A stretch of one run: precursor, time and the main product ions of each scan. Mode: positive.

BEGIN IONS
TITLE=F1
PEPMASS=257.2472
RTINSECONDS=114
93.0712 315
95.0806 335
97.0292 355
105.0324 719
105.0680 275
111.1157 265
117.0915 260
129.0944 270
143.1063 569
149.0243 300
155.0151 265
163.0746 704
165.0851 305
182.0448 310
185.0487 340
197.0481 280
198.0373 295
209.0419 350
213.0247 270
213.9834 270
226.0558 275
228.9136 265
237.1167 325
239.1223 325
239.1348 529
248.0935 315
249.1536 370
257.2446 999
END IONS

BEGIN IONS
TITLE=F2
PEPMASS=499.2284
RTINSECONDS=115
185.0820 328
205.0966 266
221.0529 300
227.0583 266
227.0913 366
245.0687 311
249.0751 266
261.1120 999
262.1117 333
264.0927 283
267.0475 272
268.0199 316
283.0778 316
285.0716 272
301.1983 389
321.1623 289
334.1027 422
337.1045 938
338.1106 549
339.1183 305
340.0599 333
345.0237 339
358.0896 272
365.1391 372
366.1479 566
380.0413 344
385.1864 283
473.1422 389
END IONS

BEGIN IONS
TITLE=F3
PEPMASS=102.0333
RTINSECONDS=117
79.0170 999
84.9585 119
87.9272 202
87.9943 139
88.0226 981
88.9668 53
89.0212 237
97.0287 522
99.8838 175
100.0508 44
END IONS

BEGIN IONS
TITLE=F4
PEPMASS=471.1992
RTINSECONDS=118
109.0630 159
147.1565 250
161.0459 156
181.0516 298
195.0993 227
211.0272 159
214.9239 156
227.1093 159
234.0925 156
235.0242 152
244.0770 198
254.0956 156
261.1086 999
262.1147 256
263.0082 185
273.0822 152
285.0885 224
308.1075 159
309.1344 185
311.0320 188
333.2276 169
337.1065 438
338.1138 169
392.7779 175
421.0972 169
423.1601 175
426.9927 178
443.0233 182
END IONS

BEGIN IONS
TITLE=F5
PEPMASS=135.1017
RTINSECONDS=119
97.9912 662
109.0734 673
114.0203 536
130.0585 473
130.8783 53
135.1040 999
END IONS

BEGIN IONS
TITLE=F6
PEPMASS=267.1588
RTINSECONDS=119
89.0568 278
95.0845 237
105.0339 555
108.0190 257
109.1087 353
125.1158 262
127.0738 288
149.0219 303
149.0631 252
149.0935 242
156.0963 272
161.8770 313
165.0647 293
187.0773 338
193.0470 247
194.9772 282
209.0362 257
209.1167 242
210.0925 444
223.1210 252
230.0858 323
231.1390 298
245.1186 242
249.1439 252
251.0481 308
254.0765 383
261.0226 288
267.1564 999
END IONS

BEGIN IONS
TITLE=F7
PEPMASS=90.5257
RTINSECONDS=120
79.0203 390
81.5176 254
88.0241 999
90.5263 130
END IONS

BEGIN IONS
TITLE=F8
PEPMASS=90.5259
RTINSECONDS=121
79.5177 530
80.0149 513
88.0229 999
88.0595 113
90.5273 434
END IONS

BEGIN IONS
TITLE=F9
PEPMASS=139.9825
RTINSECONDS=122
82.0257 384
84.9622 209
97.0627 523
98.9619 183
99.0292 305
99.9513 52
100.0348 305
107.0479 262
109.0404 572
111.0046 236
113.1024 227
116.9679 353
117.0377 292
118.0463 292
120.0313 218
123.0817 327
123.1201 205
124.0794 205
125.0246 83
125.9065 140
126.0404 366
126.9617 148
129.0401 275
129.0944 96
136.9974 170
137.9940 231
138.0430 262
139.9820 999
END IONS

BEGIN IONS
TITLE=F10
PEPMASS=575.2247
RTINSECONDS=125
105.0314 143
213.0306 147
225.0467 157
238.0208 152
260.7400 122
261.1116 605
262.1121 193
263.1179 129
308.1006 127
312.7982 131
315.1092 120
334.1029 117
336.0062 182
337.1039 999
337.1625 129
338.1086 460
339.1124 157
362.0960 120
365.1346 806
389.1260 140
393.1918 117
409.0793 124
422.1260 134
456.3118 134
462.1617 152
468.1434 127
484.0683 163
514.1308 131
END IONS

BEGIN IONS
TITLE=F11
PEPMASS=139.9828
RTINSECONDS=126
80.9407 62
82.0237 505
85.0264 330
93.0329 185
95.0844 258
97.0677 366
98.9551 273
108.0294 427
111.0796 309
113.1051 386
114.9692 314
116.9647 180
118.0466 299
120.0423 278
120.9677 201
121.9744 355
123.0482 314
127.0604 67
127.9562 180
139.9799 999
END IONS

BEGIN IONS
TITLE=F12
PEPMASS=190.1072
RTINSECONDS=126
84.9585 242
87.0419 363
97.9952 363
98.9560 388
105.0326 333
113.9631 412
125.9847 351
128.0169 309
130.0896 999
131.0877 309
136.0067 478
137.9824 351
147.0770 266
147.9704 285
148.0914 254
149.9606 345
151.0530 291
153.0929 218
154.1254 333
166.9810 260
167.9789 678
169.0607 327
169.9848 285
171.0571 272
172.0075 266
172.8534 297
173.1050 254
190.1098 787
END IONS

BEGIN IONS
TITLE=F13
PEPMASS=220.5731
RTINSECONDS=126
105.0370 526
106.0404 440
107.0357 400
111.0885 320
111.9746 346
124.9891 446
130.9990 406
134.9399 353
143.9973 333
154.1254 353
160.9929 346
163.0732 346
174.1340 326
178.9284 366
179.0694 326
180.0338 380
185.1139 819
189.0486 466
190.0532 539
196.9812 406
197.0454 340
198.0122 353
199.0094 433
209.0638 386
209.0980 519
212.0828 393
215.0201 426
218.0409 999
END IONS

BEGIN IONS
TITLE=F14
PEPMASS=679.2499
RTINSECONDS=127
102.0534 65
169.0891 61
223.0647 62
239.1232 57
259.0669 63
272.7341 58
308.0552 70
337.0384 57
337.1061 634
338.1112 98
338.1599 62
339.1128 53
340.1077 61
342.1641 65
365.1350 999
365.2430 71
365.7295 60
366.1387 287
367.1464 106
385.0812 55
413.1104 70
418.0795 70
451.0016 62
451.9478 52
462.0505 57
501.1627 53
533.5881 53
564.1456 56
END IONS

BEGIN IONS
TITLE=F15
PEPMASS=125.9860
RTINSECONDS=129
84.9602 973
85.0978 539
95.0109 513
96.0213 789
97.0643 789
102.9653 710
111.0423 999
117.0356 670
END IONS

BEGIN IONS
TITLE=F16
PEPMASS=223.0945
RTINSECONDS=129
84.0447 84
99.0479 103
111.0947 93
121.1273 123
126.0895 87
133.0664 80
136.1226 98
137.0986 114
141.9337 105
154.9161 94
159.0562 119
163.0503 82
165.0544 93
165.9855 80
176.0755 102
183.0043 87
184.0709 87
185.0270 96
187.0446 148
196.0335 91
198.9532 82
201.0564 110
203.0347 110
204.1042 118
205.0510 105
207.0331 82
211.0560 93
223.0942 999
END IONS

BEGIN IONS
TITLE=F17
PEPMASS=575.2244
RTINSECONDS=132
158.0249 180
160.9962 137
198.9730 162
207.0461 150
212.1001 167
213.8003 152
214.1464 145
224.0665 152
224.9930 132
227.1603 155
229.0731 142
261.1093 507
262.1103 160
267.0509 127
291.0681 127
315.0456 137
321.1197 195
337.1057 999
338.1090 183
349.0908 127
361.1131 177
365.1343 578
366.1395 249
373.1161 150
391.0894 140
409.0833 152
429.1029 129
463.2394 140
END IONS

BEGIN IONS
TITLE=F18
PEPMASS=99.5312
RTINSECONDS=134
87.0030 999
88.0241 762
END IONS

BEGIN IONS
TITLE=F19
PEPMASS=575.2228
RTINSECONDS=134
172.0961 155
217.0686 160
225.1090 168
243.0499 150
255.0853 198
261.1071 568
262.1129 255
263.1017 165
274.1248 168
292.0832 148
294.0539 143
294.1152 173
305.1518 160
313.1217 175
317.1311 145
332.9953 165
336.0681 198
337.1020 999
338.1066 443
339.1117 235
365.1375 776
365.2190 143
366.1360 225
373.0815 175
398.1431 145
436.1038 143
439.2567 158
489.1777 143
END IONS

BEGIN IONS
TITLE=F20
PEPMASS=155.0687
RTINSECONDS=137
81.0730 416
94.0269 477
94.0404 341
95.0484 394
95.0834 386
99.9831 394
105.0332 431
109.1007 492
112.0397 462
113.9608 462
115.0778 371
122.0238 409
122.0480 394
127.0109 484
128.0167 356
130.0470 462
134.0704 484
137.0996 401
138.0639 424
139.0140 356
140.0309 469
140.0497 416
143.0562 409
145.0200 424
149.0605 522
151.0400 409
151.0748 378
155.0677 999
END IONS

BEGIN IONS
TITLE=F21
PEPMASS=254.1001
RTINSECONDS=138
115.0743 371
137.0660 364
151.0340 559
158.0798 440
163.0789 534
167.0374 346
172.0949 999
179.0134 339
179.0719 364
184.9568 390
189.1306 308
191.1031 333
193.0552 352
195.1007 327
197.0146 352
197.1932 434
199.0290 408
210.1097 320
213.0073 320
216.0738 383
219.1504 333
223.0705 383
223.9890 320
239.1511 591
245.0719 314
246.0034 371
251.0212 534
254.1025 666
END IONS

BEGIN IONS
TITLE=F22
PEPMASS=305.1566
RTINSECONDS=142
137.0588 464
138.0624 73
139.0680 46
149.0606 41
149.0946 41
150.0600 39
157.9398 48
167.0715 66
181.0552 43
181.0748 44
187.0717 38
204.0160 45
209.0763 44
218.0585 39
220.0843 53
223.0893 39
226.0826 46
241.0824 41
242.0889 69
246.0937 50
261.0648 53
262.0545 42
274.1076 41
285.1185 46
285.1454 43
287.0744 44
300.0468 41
305.1567 999
END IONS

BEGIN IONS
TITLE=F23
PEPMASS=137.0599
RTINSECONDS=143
94.0751 146
95.0108 103
126.0426 38
132.0500 159
137.0598 999
END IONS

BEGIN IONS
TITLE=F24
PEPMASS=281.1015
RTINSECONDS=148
89.0609 502
129.0559 414
133.0904 727
153.0952 408
159.0000 639
170.0599 378
177.0106 514
177.0291 408
185.0867 999
191.0700 396
203.1083 479
221.0842 408
223.1001 650
238.9632 390
239.0524 402
253.0728 408
255.0661 662
256.0323 390
259.0634 745
265.1566 443
266.2488 526
268.0198 443
268.0723 792
268.1207 384
271.0750 414
277.0735 420
279.2340 479
281.1036 981
END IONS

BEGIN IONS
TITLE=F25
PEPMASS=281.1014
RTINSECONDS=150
89.0624 127
95.0514 145
99.0409 194
100.0448 125
110.9774 123
127.0626 131
154.0562 121
161.0054 141
161.0580 123
167.0697 276
179.0361 135
185.0831 178
191.0726 196
204.0388 125
204.0728 157
219.1056 139
223.0539 137
224.0663 257
230.0671 139
243.0560 123
247.1303 131
258.9547 127
259.0663 127
262.1544 192
263.0891 133
268.0709 999
277.0811 147
281.1011 272
END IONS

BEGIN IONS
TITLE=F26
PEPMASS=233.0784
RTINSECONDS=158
105.0324 208
129.0898 188
137.1357 201
139.0785 221
149.1334 241
153.0533 188
155.8975 218
161.9958 191
168.0641 191
172.0965 560
173.0997 204
179.0090 218
197.1144 376
198.0595 188
200.0905 191
209.0638 333
213.0216 195
213.0741 188
215.1802 241
217.1241 201
219.0148 260
222.0825 570
225.0434 307
225.0941 195
227.0432 188
227.0941 218
231.0909 323
233.0775 999
END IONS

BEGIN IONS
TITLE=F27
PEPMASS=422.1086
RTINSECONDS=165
106.0300 368
109.0303 111
109.1004 103
124.0408 296
137.0223 126
137.0584 132
137.0800 101
151.0396 163
166.0471 104
181.0500 163
188.1067 101
198.9496 104
235.1064 113
239.1263 204
245.1996 104
250.0688 300
265.1115 110
268.0803 234
269.0820 286
269.1441 126
270.1072 116
281.1423 113
351.1369 141
355.0821 104
404.0992 275
404.1399 114
405.1095 129
422.1094 999
END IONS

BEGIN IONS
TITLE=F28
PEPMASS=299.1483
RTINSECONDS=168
105.0354 445
110.9753 616
141.0918 438
149.0605 705
150.0663 855
172.1308 719
185.0974 684
187.0748 486
189.9956 465
197.0816 472
199.9613 452
203.0741 999
213.0450 438
221.1150 643
223.0319 547
228.0961 438
236.0800 513
245.1187 719
256.0643 493
264.1121 431
270.1202 445
272.0779 841
281.1417 944
281.1877 773
283.1515 657
283.1805 903
286.1570 493
297.1671 917
END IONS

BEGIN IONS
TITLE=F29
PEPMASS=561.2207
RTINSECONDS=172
127.0379 50
151.0396 44
151.0773 40
177.0251 58
181.0486 57
189.0840 40
195.0329 75
199.0710 45
213.0447 332
214.0524 48
217.0871 45
231.0535 293
235.0930 41
238.1863 45
249.0659 283
272.1137 45
337.1091 40
358.1380 52
365.1323 69
383.1378 60
384.1568 62
385.1631 72
387.1319 999
388.1360 146
389.1412 105
458.2204 40
558.3135 47
559.2479 45
END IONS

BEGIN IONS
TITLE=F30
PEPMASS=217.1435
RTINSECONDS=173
95.0864 177
97.0997 195
112.9507 186
123.0473 183
131.1058 171
135.0345 209
137.1009 200
137.1265 239
145.0668 183
155.1220 186
158.0744 174
176.0491 174
183.1021 271
183.1495 206
186.0805 236
195.0768 309
196.0863 501
197.0703 183
199.0682 197
201.1071 180
204.0817 271
205.0896 424
207.0831 186
208.1115 192
209.0993 245
213.0419 366
215.0287 177
217.1437 999
END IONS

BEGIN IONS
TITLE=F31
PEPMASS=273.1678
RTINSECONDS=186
86.0593 91
86.0986 54
102.0549 59
105.0681 51
127.0112 54
135.0819 57
148.1181 47
153.0634 61
153.0880 86
181.0196 50
190.0917 55
196.0894 47
197.1304 47
207.0576 58
209.1208 62
210.0523 48
211.0666 57
213.1121 47
221.1181 61
228.1467 49
235.1097 48
237.0832 52
241.0812 58
256.1472 55
257.1360 88
260.0568 49
263.1207 63
273.1683 999
END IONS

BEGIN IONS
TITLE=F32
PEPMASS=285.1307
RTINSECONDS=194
93.0693 101
101.0601 174
105.0307 152
121.0266 105
121.1010 118
125.1002 102
142.0048 107
143.0706 124
149.1019 217
150.0990 105
154.0611 102
164.0826 120
169.0890 132
187.1126 134
192.0923 118
195.0847 123
204.0914 107
206.0601 105
209.0447 109
211.0820 104
228.1973 161
249.1880 115
263.0827 136
267.1642 177
274.1115 109
283.1533 233
283.2270 123
285.1331 999
END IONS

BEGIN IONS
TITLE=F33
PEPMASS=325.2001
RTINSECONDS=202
95.0827 154
104.1125 106
109.0632 163
179.0722 113
181.0502 294
183.1068 106
191.1101 109
197.1058 110
205.9349 106
209.2032 112
219.0169 150
223.9983 107
227.1905 135
238.0763 107
242.0563 132
248.1570 112
277.2182 109
284.1095 109
289.1492 157
289.1874 167
291.1548 135
291.1965 143
301.0729 326
306.2041 156
307.2060 232
323.1148 153
323.1844 253
325.2008 999
END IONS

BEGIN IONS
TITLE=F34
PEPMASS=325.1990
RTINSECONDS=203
75.0576 69
99.0471 82
105.0369 86
105.0695 69
109.0633 92
125.0981 72
137.0584 82
163.1109 82
177.1337 77
180.0045 67
181.0488 239
214.0999 68
221.1163 67
230.0677 142
249.0376 96
253.0098 69
273.0232 69
279.1778 67
286.2715 76
291.1971 84
292.0595 76
295.0422 74
295.1293 73
301.0779 121
304.0727 70
308.2152 70
323.1879 114
325.1992 999
END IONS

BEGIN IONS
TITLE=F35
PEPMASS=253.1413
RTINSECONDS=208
82.0426 68
85.1015 60
105.0326 83
107.0479 62
109.0629 61
133.0457 72
133.1076 65
145.0297 60
158.9759 60
160.9953 62
163.0748 105
165.0544 60
172.0934 80
175.1085 63
179.0722 115
182.0533 103
192.9723 60
195.1024 162
213.0961 62
217.1176 86
220.0902 113
222.0642 63
234.0710 75
235.1361 109
243.1117 85
243.1644 63
247.0901 169
253.1412 999
END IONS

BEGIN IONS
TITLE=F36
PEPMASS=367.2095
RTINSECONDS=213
141.0895 82
195.0975 238
201.0763 106
205.1013 73
211.0650 109
229.0753 135
229.1123 75
233.1151 99
234.1211 72
235.1401 118
240.0681 73
247.0939 119
251.1279 221
269.1296 82
277.0789 73
284.1528 75
293.1385 146
309.1711 187
313.1465 73
318.1624 72
348.2258 80
349.1999 129
351.1205 76
352.1958 77
365.1367 520
365.1883 426
365.2379 119
367.2090 999
END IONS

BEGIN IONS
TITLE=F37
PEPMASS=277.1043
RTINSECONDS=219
89.0249 122
95.0865 114
113.0628 122
129.0899 114
135.0808 108
140.1417 125
143.0849 123
151.0725 110
163.1113 160
174.0806 123
177.0874 116
178.0624 144
179.0214 127
181.1184 125
195.1049 296
198.0681 129
214.0852 123
217.1331 118
219.1004 160
221.0812 116
226.0977 129
235.1155 112
236.1503 140
243.1460 125
250.1620 135
259.1400 125
260.1302 290
277.1057 999
END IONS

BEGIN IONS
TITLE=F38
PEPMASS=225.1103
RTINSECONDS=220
99.0094 223
99.0421 334
105.0646 313
106.0730 216
109.1026 244
111.0821 216
123.0958 219
125.0646 320
127.0770 284
132.0889 205
133.0503 284
141.9574 208
156.1136 280
161.1348 230
163.0350 230
165.0672 208
167.0527 208
179.1128 280
184.0952 259
191.1373 395
194.0864 208
197.0313 208
198.1559 212
208.1000 216
208.1309 234
209.1527 571
213.0758 216
225.1108 999
END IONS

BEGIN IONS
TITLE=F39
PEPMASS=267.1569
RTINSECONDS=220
129.0560 80
135.0823 91
136.0785 87
137.0926 83
141.0894 153
145.0967 76
149.0960 86
152.0466 95
183.1008 95
185.0460 84
186.1104 78
189.1278 79
195.8637 86
198.0932 86
201.0310 80
204.1343 96
207.1387 104
209.1124 91
209.1540 78
211.0676 102
216.0971 78
230.1063 88
243.1087 83
249.1489 260
250.1906 82
256.1119 82
265.1422 87
267.1559 999
END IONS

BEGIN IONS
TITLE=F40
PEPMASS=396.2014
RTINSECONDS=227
99.0431 79
123.0801 89
154.1221 92
165.0537 87
167.0701 85
172.1325 110
173.1374 78
179.0632 62
180.0620 68
193.0495 141
195.0632 97
197.0815 115
198.1436 71
206.0839 66
207.0633 110
224.0903 86
292.1613 63
343.2203 66
348.1710 87
367.1851 63
377.1835 71
377.2713 73
378.1879 63
379.2074 99
394.2020 90
394.2267 101
394.2614 102
396.2013 999
END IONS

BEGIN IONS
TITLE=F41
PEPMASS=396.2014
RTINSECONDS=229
85.0685 91
95.0515 99
99.0430 131
109.0658 146
147.0793 125
149.0582 124
149.0947 90
154.1257 91
155.1080 89
165.0578 91
165.1259 125
172.1339 165
179.0666 115
187.1153 131
189.1250 125
193.0487 245
195.0647 101
205.1194 90
207.0677 166
225.0921 142
227.1612 91
228.1261 104
266.0866 108
268.1956 103
271.0882 98
377.1931 114
394.2236 227
396.2027 999
END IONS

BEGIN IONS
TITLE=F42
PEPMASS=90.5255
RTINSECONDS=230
79.0150 41
88.0219 999
88.5509 112
90.5263 207
END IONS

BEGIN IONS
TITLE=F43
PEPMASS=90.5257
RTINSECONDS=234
76.5149 905
79.0203 999
88.0224 905
88.5210 874
END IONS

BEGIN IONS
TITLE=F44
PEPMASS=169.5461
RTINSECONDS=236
81.0695 255
91.0555 583
93.0722 220
102.0228 615
104.9303 293
107.0891 230
109.0256 241
109.0997 367
115.0864 213
117.0785 248
119.0618 332
120.0268 213
123.0914 286
130.0086 199
130.9989 196
133.0972 314
138.0266 213
146.9924 196
147.0624 217
149.0315 213
151.0818 227
153.0887 388
153.1240 276
158.0369 852
158.8832 245
166.0546 311
167.0417 999
167.0784 220
END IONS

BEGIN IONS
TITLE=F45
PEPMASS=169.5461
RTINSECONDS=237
85.0640 213
91.0564 156
98.9758 132
102.0247 150
104.9309 378
105.0364 177
107.0871 132
109.0610 144
111.0424 168
113.0565 147
123.0827 135
126.0628 162
129.9815 177
135.1201 171
139.0072 147
143.0422 138
147.0312 168
149.0341 468
150.1527 207
153.0917 150
156.0368 177
158.0396 378
158.9611 135
159.0689 165
161.0585 189
163.9758 207
166.0266 162
167.0415 999
END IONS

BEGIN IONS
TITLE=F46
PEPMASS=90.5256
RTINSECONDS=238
79.0179 413
81.5231 366
88.0235 999
END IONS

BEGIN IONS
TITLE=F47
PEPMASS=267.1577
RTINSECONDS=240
99.0431 173
107.0480 173
109.0982 162
121.1033 170
135.0831 186
139.1150 173
149.0944 427
153.0928 173
155.1060 162
173.1317 238
177.1668 184
179.1407 175
193.1271 165
203.0842 194
223.0587 175
227.1093 154
231.1351 227
233.1565 246
239.8155 200
245.1342 175
249.1438 259
251.1063 157
252.0966 184
255.0947 246
256.1100 159
257.0688 167
258.0694 159
267.1554 999
END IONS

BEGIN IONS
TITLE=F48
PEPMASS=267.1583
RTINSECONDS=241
99.0431 113
101.0596 89
113.0628 98
114.0904 89
135.0767 81
136.0763 109
152.0810 138
155.0548 111
165.1362 83
166.0855 98
167.0349 98
169.0839 167
175.1060 99
176.1188 94
177.0610 81
180.1111 108
191.1061 149
195.0994 128
199.0936 123
209.1124 159
229.1032 83
237.0770 88
247.1242 123
249.1517 229
251.1649 96
258.1205 94
265.1762 113
267.1571 999
END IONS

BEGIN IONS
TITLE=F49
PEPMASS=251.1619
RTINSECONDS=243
105.0341 186
108.0458 161
119.0878 156
125.0957 304
131.0863 161
143.1086 153
157.0764 159
161.1391 150
164.1055 142
171.1100 142
172.1038 183
184.0330 142
187.0798 205
187.1206 142
191.0272 153
198.0679 167
212.0970 161
214.0676 200
219.0560 150
229.0789 208
233.1472 205
234.1379 148
235.0819 175
235.1632 175
240.1171 150
241.0771 186
249.1135 156
251.1638 999
END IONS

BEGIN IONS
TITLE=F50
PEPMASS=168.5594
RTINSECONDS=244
80.9549 282
82.0714 195
95.0864 228
96.9958 257
102.0252 138
105.0331 999
106.0361 188
109.0650 329
115.0077 282
116.0117 206
117.0032 163
123.0827 239
126.0872 166
128.0190 181
133.0181 195
137.0558 322
145.0392 264
146.0562 224
147.9775 264
148.0460 235
151.0235 145
151.0754 210
153.0263 264
155.0373 148
157.0494 695
158.0372 362
166.0564 257
167.0446 214
END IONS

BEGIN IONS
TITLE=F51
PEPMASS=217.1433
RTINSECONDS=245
95.0844 367
105.0339 569
108.0871 233
111.1165 246
112.1238 278
125.0965 246
130.9578 394
135.1160 506
136.1178 417
137.0565 305
139.0703 394
149.0678 287
155.0142 287
158.0789 439
171.1374 278
181.1185 251
183.1033 255
184.0734 246
185.0825 260
194.0867 260
195.0491 246
195.0713 237
199.1317 641
200.0715 300
201.1464 242
204.0641 260
210.0921 237
217.1427 999
END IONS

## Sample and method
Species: Homo sapiens
Acquired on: maXis (Bruker Daltonics maXis series)
Preparation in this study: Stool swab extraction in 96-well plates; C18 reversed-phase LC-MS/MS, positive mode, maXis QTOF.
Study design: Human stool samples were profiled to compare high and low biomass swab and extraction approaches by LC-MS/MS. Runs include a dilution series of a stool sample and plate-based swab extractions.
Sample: material: human stool
Dataset: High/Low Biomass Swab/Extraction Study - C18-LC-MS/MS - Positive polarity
